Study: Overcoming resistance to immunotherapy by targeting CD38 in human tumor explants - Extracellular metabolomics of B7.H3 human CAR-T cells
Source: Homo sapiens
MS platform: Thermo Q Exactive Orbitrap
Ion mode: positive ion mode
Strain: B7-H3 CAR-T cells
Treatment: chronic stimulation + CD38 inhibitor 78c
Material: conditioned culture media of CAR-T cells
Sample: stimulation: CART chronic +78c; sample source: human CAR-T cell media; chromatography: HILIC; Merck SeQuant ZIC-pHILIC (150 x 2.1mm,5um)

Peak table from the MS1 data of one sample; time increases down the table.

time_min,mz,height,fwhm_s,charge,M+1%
12.83,128.954,5.3e5,45,-,-
12.85,251.124,5.1e5,22,-,-
12.95,203.151,6.8e5,18,1,11
12.99,309.079,4.4e5,14,-,-
13.03,319.161,1.3e6,28,1,13
13.05,156.077,3.4e6,11,-,-
13.07,130.050,1.4e6,58,1,6
13.07,132.066,1.1e6,288,1,6
13.19,156.077,3.6e6,8,1,9
13.21,118.086,3.2e6,55,-,-
13.21,104.071,1.9e6,44,-,-
13.21,290.124,9.3e5,72,1,16
13.21,190.108,6.5e5,53,-,-
13.21,144.982,3.7e5,80,-,-
13.21,168.139,3.6e5,76,-,-
13.21,272.113,3.4e5,59,-,-
13.23,114.092,1.6e6,59,1,9
13.25,247.140,1.8e6,26,1,10
13.29,145.061,1.7e6,13,-,-
13.29,234.077,7.3e5,82,-,-
13.29,487.214,7.1e5,16,-,-
13.31,325.161,1.1e6,15,1,15
13.33,131.090,3.3e6,5,-,-
13.33,242.284,4.3e5,7,-,-
13.33,165.088,3.6e5,53,-,-
13.35,337.172,2.1e6,82,1,14
13.35,189.135,8.7e5,14,-,-
13.37,714.644,3.7e5,6,-,-
13.40,147.106,1.3e6,8,-,-
13.42,912.731,5.8e5,6,-,-
13.42,130.079,4.5e5,8,-,-
13.44,246.181,2.7e6,17,-,-
13.44,213.099,1.4e6,24,-,-
13.44,149.120,5.2e5,19,-,-
13.44,110.071,4.6e5,70,-,-
13.46,130.050,8.6e5,9,-,-
13.46,85.084,6.5e5,16,-,-
13.48,147.107,2.5e6,15,-,-
13.48,130.081,1.2e6,19,-,-
13.48,147.121,8.8e5,20,-,-
